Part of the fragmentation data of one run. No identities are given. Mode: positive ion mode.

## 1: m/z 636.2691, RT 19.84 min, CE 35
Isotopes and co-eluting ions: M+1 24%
|m/z|Height|
|---:|---:|
|252.857|2|
|270.880|7|
|288.699|7|
|324.995|100|
|456.212|2|
|486.725|21|
|618.217|9|

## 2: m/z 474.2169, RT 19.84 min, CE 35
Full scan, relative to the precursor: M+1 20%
|m/z|Height|
|---:|---:|
|145.178|21|
|257.893|8|
|289.141|31|
|293.998|31|
|306.696|11|
|311.911|79|
|325.277|43|
|327.358|12|
|343.060|9|
|346.059|10|
|359.017|17|
|430.520|10|
|438.082|30|
|456.324|100|

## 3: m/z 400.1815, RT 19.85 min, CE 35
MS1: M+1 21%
|m/z|Height|
|---:|---:|
|132.087|45|
|132.862|21|
|165.192|6|
|188.143|3|
|232.871|4|
|269.000|25|
|270.114|100|
|284.313|4|
|311.061|3|
|328.977|7|
|341.178|9|
|354.888|4|
|365.287|8|
|384.436|8|

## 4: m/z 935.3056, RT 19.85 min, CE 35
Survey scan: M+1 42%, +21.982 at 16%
|m/z|Height|
|---:|---:|
|314.697|77|
|487.044|100|
|666.881|63|
|798.826|29|
|803.250|52|

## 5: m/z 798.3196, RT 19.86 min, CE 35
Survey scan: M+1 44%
|m/z|Height|
|---:|---:|
|270.837|4|
|288.747|7|
|325.032|100|
|450.937|2|
|486.824|45|
|504.915|3|
|530.612|2|
|648.911|9|
|666.681|3|
|780.218|4|

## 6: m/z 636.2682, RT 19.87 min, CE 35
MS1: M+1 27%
|m/z|Height|
|---:|---:|
|271.029|6|
|288.882|11|
|324.945|100|
|473.942|3|
|487.235|3|
|589.940|2|
|618.118|8|

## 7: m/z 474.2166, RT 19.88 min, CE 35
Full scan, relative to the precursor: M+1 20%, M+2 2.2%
|m/z|Height|
|---:|---:|
|144.955|13|
|162.956|15|
|259.225|9|
|265.309|5|
|288.803|9|
|294.239|45|
|306.831|18|
|311.953|63|
|325.000|52|
|327.161|6|
|368.933|11|
|438.494|12|
|455.430|26|
|456.171|100|

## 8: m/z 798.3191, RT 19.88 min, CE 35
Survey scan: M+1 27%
|m/z|Height|
|---:|---:|
|270.969|7|
|324.927|100|
|343.190|3|
|367.059|2|
|485.852|5|
|486.777|61|
|487.469|4|
|504.809|5|
|648.980|14|
|666.650|6|
|780.025|4|

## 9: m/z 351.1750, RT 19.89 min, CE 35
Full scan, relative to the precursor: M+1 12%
|m/z|Height|
|---:|---:|
|131.966|5|
|202.035|3|
|220.089|100|
|333.271|3|

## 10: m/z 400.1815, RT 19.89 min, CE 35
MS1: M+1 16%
|m/z|Height|
|---:|---:|
|132.067|63|
|133.008|23|
|136.818|15|
|167.101|5|
|268.872|31|
|269.954|100|
|300.937|14|
|304.873|12|
|320.659|4|
|329.094|7|
|332.651|14|
|358.831|17|
|370.357|8|
|383.257|42|

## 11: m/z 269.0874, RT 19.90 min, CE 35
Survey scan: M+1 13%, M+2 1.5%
|m/z|Height|
|---:|---:|
|136.930|100|

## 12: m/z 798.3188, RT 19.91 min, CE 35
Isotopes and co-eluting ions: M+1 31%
|m/z|Height|
|---:|---:|
|252.975|2|
|271.114|9|
|325.055|100|
|486.125|7|
|486.842|75|
|498.945|2|
|648.303|6|
|649.048|18|
|667.264|3|
|780.243|5|

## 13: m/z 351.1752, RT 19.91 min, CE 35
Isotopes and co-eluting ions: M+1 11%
|m/z|Height|
|---:|---:|
|131.942|2|
|220.017|100|
|333.208|2|

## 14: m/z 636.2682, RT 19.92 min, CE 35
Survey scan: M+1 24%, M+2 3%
|m/z|Height|
|---:|---:|
|270.936|9|
|272.105|5|
|290.133|10|
|324.938|79|
|326.058|100|
|343.790|9|
|438.203|5|
|485.880|5|
|486.863|18|
|487.908|27|
|532.567|6|
|548.924|5|
|591.021|8|
|619.278|21|

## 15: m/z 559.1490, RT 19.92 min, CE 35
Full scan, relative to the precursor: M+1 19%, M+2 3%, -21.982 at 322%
|m/z|Height|
|---:|---:|
|158.964|2|
|291.073|100|
|292.088|27|

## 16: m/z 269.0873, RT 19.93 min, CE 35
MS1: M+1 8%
|m/z|Height|
|---:|---:|
|136.925|100|

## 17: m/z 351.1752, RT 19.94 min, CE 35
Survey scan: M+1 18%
|m/z|Height|
|---:|---:|
|132.072|3|
|220.018|100|
|233.071|2|

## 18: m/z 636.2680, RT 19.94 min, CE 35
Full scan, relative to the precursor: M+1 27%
|m/z|Height|
|---:|---:|
|270.987|6|
|288.927|9|
|290.048|9|
|306.134|4|
|324.925|100|
|325.877|65|
|486.944|10|
|487.810|14|
|503.206|3|
|504.867|5|
|505.893|7|
|591.120|12|
|619.271|17|
|629.187|7|

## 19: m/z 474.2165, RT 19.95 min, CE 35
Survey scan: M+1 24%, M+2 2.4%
|m/z|Height|
|---:|---:|
|203.190|20|
|220.076|10|
|261.131|10|
|294.824|10|
|312.059|18|
|312.892|51|
|325.345|50|
|326.083|16|
|346.202|42|
|347.222|11|
|412.315|12|
|448.060|36|
|456.761|100|
|457.493|71|

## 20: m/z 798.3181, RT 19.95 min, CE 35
|m/z|Height|
|---:|---:|
|271.082|7|
|288.850|7|
|289.843|5|
|324.891|100|
|326.022|20|
|342.941|5|
|486.219|14|
|486.876|39|
|487.752|28|
|505.403|3|
|648.877|21|
|649.776|7|
|666.848|4|
|667.864|4|

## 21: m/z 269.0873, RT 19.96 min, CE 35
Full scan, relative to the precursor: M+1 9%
|m/z|Height|
|---:|---:|
|136.932|100|

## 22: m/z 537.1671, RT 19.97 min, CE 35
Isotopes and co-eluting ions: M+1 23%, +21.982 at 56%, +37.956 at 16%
|m/z|Height|
|---:|---:|
|268.954|100|
|401.041|4|

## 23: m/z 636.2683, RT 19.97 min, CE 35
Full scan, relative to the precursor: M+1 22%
|m/z|Height|
|---:|---:|
|270.936|5|
|272.109|9|
|289.154|12|
|290.049|9|
|324.908|100|
|326.048|99|
|369.222|4|
|475.011|6|
|486.786|14|
|487.950|20|
|490.083|5|
|491.330|5|
|591.208|6|
|619.165|14|

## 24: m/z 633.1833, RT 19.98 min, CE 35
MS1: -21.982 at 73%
|m/z|Height|
|---:|---:|
|291.131|100|
|365.143|68|
|377.804|10|
|501.446|3|
|614.920|13|

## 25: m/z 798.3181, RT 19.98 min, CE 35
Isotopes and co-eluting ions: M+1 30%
|m/z|Height|
|---:|---:|
|271.145|6|
|289.138|14|
|324.958|100|
|326.066|27|
|450.952|3|
|486.722|60|
|487.910|29|
|506.218|7|
|649.003|13|
|649.898|9|
|667.891|3|
|683.647|3|
|780.274|2|

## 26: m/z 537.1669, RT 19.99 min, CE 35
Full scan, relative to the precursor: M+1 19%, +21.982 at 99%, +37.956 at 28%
|m/z|Height|
|---:|---:|
|268.987|100|
|400.991|8|
|404.970|2|
|510.371|2|

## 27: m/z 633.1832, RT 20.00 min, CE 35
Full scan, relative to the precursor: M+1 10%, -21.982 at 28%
|m/z|Height|
|---:|---:|
|291.061|100|
|365.214|57|

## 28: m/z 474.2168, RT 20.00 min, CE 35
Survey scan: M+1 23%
|m/z|Height|
|---:|---:|
|289.744|21|
|293.953|53|
|295.164|42|
|312.222|24|
|313.130|50|
|325.930|40|
|329.025|24|
|345.974|36|
|346.854|26|
|369.913|21|
|400.200|21|
|438.981|42|
|457.341|100|
|458.138|20|

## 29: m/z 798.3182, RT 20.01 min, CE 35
|m/z|Height|
|---:|---:|
|289.268|14|
|324.868|100|
|326.044|50|
|416.214|5|
|420.001|3|
|476.362|8|
|486.825|63|
|487.725|43|
|505.060|11|
|649.028|12|
|650.093|5|
|668.098|3|
|701.367|5|

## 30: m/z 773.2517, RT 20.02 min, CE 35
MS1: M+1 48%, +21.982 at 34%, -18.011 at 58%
|m/z|Height|
|---:|---:|
|268.784|96|
|421.826|100|
|625.985|36|
|643.934|35|
|653.333|31|
|655.313|98|

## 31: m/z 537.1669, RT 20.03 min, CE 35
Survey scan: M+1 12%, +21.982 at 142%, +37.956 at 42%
|m/z|Height|
|---:|---:|
|268.893|100|
|366.107|4|
|401.042|3|
|405.158|7|
|408.005|4|
|519.406|4|

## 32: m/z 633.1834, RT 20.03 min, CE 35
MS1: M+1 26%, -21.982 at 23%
|m/z|Height|
|---:|---:|
|196.405|2|
|291.159|100|
|365.264|93|
|490.080|4|

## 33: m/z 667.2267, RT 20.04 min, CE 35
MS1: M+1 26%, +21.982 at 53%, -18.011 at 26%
|m/z|Height|
|---:|---:|
|342.658|12|
|448.982|29|
|486.962|65|
|527.070|38|
|543.466|16|
|548.105|28|
|568.811|18|
|623.109|24|
|648.818|74|
|650.157|100|

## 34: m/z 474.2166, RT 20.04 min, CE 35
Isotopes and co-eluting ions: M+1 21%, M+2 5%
|m/z|Height|
|---:|---:|
|293.847|17|
|295.343|18|
|326.220|15|
|346.981|34|
|457.378|100|

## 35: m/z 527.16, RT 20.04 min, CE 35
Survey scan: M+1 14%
|m/z|Height|
|---:|---:|
|305.258|2|
|347.146|52|
|348.170|2|
|365.171|100|
|366.171|4|
|467.320|38|
|468.295|3|
|509.254|25|

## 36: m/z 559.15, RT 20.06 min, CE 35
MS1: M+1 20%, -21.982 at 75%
|m/z|Height|
|---:|---:|
|158.925|2|
|291.154|100|

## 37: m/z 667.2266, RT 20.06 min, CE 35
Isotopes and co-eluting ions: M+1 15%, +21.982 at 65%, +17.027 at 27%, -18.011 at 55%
|m/z|Height|
|---:|---:|
|225.130|12|
|324.915|28|
|399.727|15|
|429.331|14|
|441.344|12|
|486.664|16|
|487.325|13|
|517.479|11|
|527.225|100|
|548.920|24|
|569.309|16|
|648.764|30|
|649.653|18|
|650.287|49|

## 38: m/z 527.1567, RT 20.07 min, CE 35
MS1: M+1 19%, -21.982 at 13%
|m/z|Height|
|---:|---:|
|185.078|2|
|305.286|3|
|347.188|57|
|348.122|4|
|365.162|100|
|366.296|10|
|467.251|26|
|468.340|5|
|509.172|16|
|515.531|2|
|517.673|3|

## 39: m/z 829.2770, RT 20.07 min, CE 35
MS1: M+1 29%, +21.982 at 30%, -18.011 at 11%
|m/z|Height|
|---:|---:|
|337.412|23|
|486.756|61|
|591.449|18|
|659.135|48|
|681.959|42|
|811.317|100|

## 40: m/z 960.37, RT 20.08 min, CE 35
|m/z|Height|
|---:|---:|
|324.831|34|
|486.690|100|
|531.791|17|
|601.963|13|
|713.536|10|
|810.603|20|
|829.008|11|

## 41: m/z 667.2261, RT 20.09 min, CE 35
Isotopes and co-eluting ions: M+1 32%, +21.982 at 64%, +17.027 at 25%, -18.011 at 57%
|m/z|Height|
|---:|---:|
|277.108|21|
|284.238|9|
|325.222|57|
|392.664|14|
|399.694|23|
|429.364|33|
|486.956|34|
|527.277|100|
|606.572|16|
|607.184|9|
|631.533|24|
|648.849|35|
|649.942|65|
|657.481|30|

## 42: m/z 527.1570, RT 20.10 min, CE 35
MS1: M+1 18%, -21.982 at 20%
|m/z|Height|
|---:|---:|
|305.154|6|
|347.216|48|
|348.144|2|
|365.194|100|
|366.216|5|
|407.112|2|
|467.263|35|
|509.244|16|

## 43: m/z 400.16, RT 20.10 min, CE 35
|m/z|Height|
|---:|---:|
|131.958|100|
|245.003|7|
|268.953|29|
|301.898|13|
|330.725|3|
|349.787|6|
|355.310|2|
|382.238|8|
|383.365|4|
|388.272|6|
|390.866|3|

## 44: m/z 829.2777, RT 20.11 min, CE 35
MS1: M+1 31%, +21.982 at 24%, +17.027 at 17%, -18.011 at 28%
|m/z|Height|
|---:|---:|
|398.418|100|
|487.075|5|
|589.310|20|
|652.815|12|
|666.307|32|
|697.806|33|
|711.230|63|
|731.225|13|

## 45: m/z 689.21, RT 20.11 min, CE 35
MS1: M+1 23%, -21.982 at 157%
|m/z|Height|
|---:|---:|
|347.221|28|
|365.205|43|
|407.309|3|
|467.337|9|
|509.304|52|
|510.244|5|
|527.248|100|
|528.297|7|
|551.213|2|
|569.151|3|
|629.334|41|
|630.304|5|
|671.391|10|

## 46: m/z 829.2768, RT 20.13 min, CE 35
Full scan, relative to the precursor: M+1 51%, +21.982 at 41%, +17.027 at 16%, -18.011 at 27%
|m/z|Height|
|---:|---:|
|323.361|24|
|325.390|35|
|591.148|15|
|638.163|17|
|648.921|100|
|811.008|23|

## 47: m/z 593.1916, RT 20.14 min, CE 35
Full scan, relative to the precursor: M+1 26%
|m/z|Height|
|---:|---:|
|298.815|23|
|324.985|19|
|359.083|24|
|427.739|20|
|430.978|100|
|438.706|34|
|440.249|22|
|473.014|30|
|495.017|77|
|529.426|29|
|533.611|18|
|541.187|19|
|557.000|44|
|575.096|34|

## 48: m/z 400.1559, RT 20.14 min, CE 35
|m/z|Height|
|---:|---:|
|131.959|100|
|137.034|5|
|225.265|3|
|257.162|4|
|265.864|4|
|268.861|11|
|282.087|10|
|291.740|6|
|327.341|3|
|328.249|4|
|336.140|4|
|364.128|7|
|367.972|6|
|382.661|12|

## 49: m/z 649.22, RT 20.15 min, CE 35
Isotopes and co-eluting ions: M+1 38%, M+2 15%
|m/z|Height|
|---:|---:|
|250.129|47|
|306.999|41|
|325.058|34|
|365.254|24|
|373.289|43|
|438.892|20|
|501.083|47|
|515.404|23|
|529.443|100|
|530.554|18|
|537.303|25|
|558.856|58|
|600.999|18|
|631.071|53|

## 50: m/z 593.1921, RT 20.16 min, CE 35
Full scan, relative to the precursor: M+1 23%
|m/z|Height|
|---:|---:|
|295.011|30|
|299.120|15|
|324.990|10|
|347.274|12|
|365.944|24|
|431.012|100|
|434.985|13|
|461.026|34|
|480.157|14|
|494.905|32|
|496.930|13|
|529.023|12|
|556.948|28|
|575.721|13|

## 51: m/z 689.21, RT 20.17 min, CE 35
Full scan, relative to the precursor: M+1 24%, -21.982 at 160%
|m/z|Height|
|---:|---:|
|347.267|30|
|365.188|29|
|467.212|5|
|509.339|51|
|510.336|4|
|527.212|100|
|528.249|5|
|558.049|3|
|629.334|35|
|671.384|7|

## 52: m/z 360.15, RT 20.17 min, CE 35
|m/z|Height|
|---:|---:|
|162.905|3|
|288.946|3|
|325.113|100|
|342.073|12|
|343.042|7|

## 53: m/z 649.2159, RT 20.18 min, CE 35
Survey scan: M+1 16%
|m/z|Height|
|---:|---:|
|251.124|9|
|300.970|26|
|324.992|100|
|498.755|9|
|517.252|29|
|529.287|32|
|558.882|46|
|590.007|17|
|599.464|25|
|613.144|90|
|630.761|61|

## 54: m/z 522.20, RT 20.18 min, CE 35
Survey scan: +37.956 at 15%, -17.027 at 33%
|m/z|Height|
|---:|---:|
|269.087|5|
|278.722|6|
|306.881|2|
|324.985|49|
|342.903|8|
|392.388|2|
|393.122|9|
|440.325|3|
|478.455|2|
|486.190|11|
|486.833|100|
|492.581|3|
|504.082|27|
|505.025|58|

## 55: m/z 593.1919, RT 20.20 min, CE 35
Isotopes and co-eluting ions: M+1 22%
|m/z|Height|
|---:|---:|
|211.175|7|
|240.880|12|
|250.854|6|
|258.974|4|
|294.968|12|
|299.001|24|
|325.000|20|
|431.070|100|
|461.026|9|
|473.352|9|
|495.090|16|
|557.063|18|
|563.209|4|
|575.317|11|

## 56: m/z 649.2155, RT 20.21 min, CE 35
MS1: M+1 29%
|m/z|Height|
|---:|---:|
|270.988|18|
|307.104|16|
|324.990|16|
|347.988|14|
|440.307|34|
|467.491|26|
|486.934|32|
|520.518|22|
|529.128|33|
|530.938|35|
|558.984|21|
|616.412|12|
|631.241|100|
|632.845|34|

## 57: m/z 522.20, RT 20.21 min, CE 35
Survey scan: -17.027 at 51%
|m/z|Height|
|---:|---:|
|236.169|4|
|289.216|4|
|325.077|40|
|339.080|6|
|343.017|11|
|391.204|5|
|393.220|6|
|460.346|3|
|486.278|33|
|486.943|100|
|490.488|4|
|504.242|36|
|505.126|22|
|517.571|4|

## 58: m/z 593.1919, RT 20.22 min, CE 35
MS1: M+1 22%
|m/z|Height|
|---:|---:|
|295.814|8|
|299.229|8|
|325.041|75|
|326.072|15|
|337.219|8|
|430.892|95|
|431.974|78|
|453.376|23|
|456.863|9|
|461.031|12|
|487.018|9|
|540.236|22|
|558.076|39|
|575.968|100|

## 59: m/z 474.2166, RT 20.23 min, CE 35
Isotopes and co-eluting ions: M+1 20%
|m/z|Height|
|---:|---:|
|232.218|9|
|260.247|9|
|293.889|66|
|311.281|22|
|311.962|22|
|325.097|8|
|327.015|11|
|360.148|23|
|424.483|13|
|432.992|16|
|436.035|19|
|437.893|20|
|438.494|26|
|456.365|100|

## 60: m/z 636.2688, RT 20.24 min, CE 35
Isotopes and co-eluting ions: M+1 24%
|m/z|Height|
|---:|---:|
|223.144|6|
|288.980|6|
|307.197|8|
|325.152|100|
|385.120|10|
|456.350|7|
|474.149|3|
|486.771|11|
|536.077|5|
|599.676|2|
|618.320|18|

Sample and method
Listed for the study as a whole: food metagenome, blank sample
MS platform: LTQ-FT (Thermo Fisher Scientific)
Sample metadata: organism: food metagenome; food: Pork sausage Vienna
Study: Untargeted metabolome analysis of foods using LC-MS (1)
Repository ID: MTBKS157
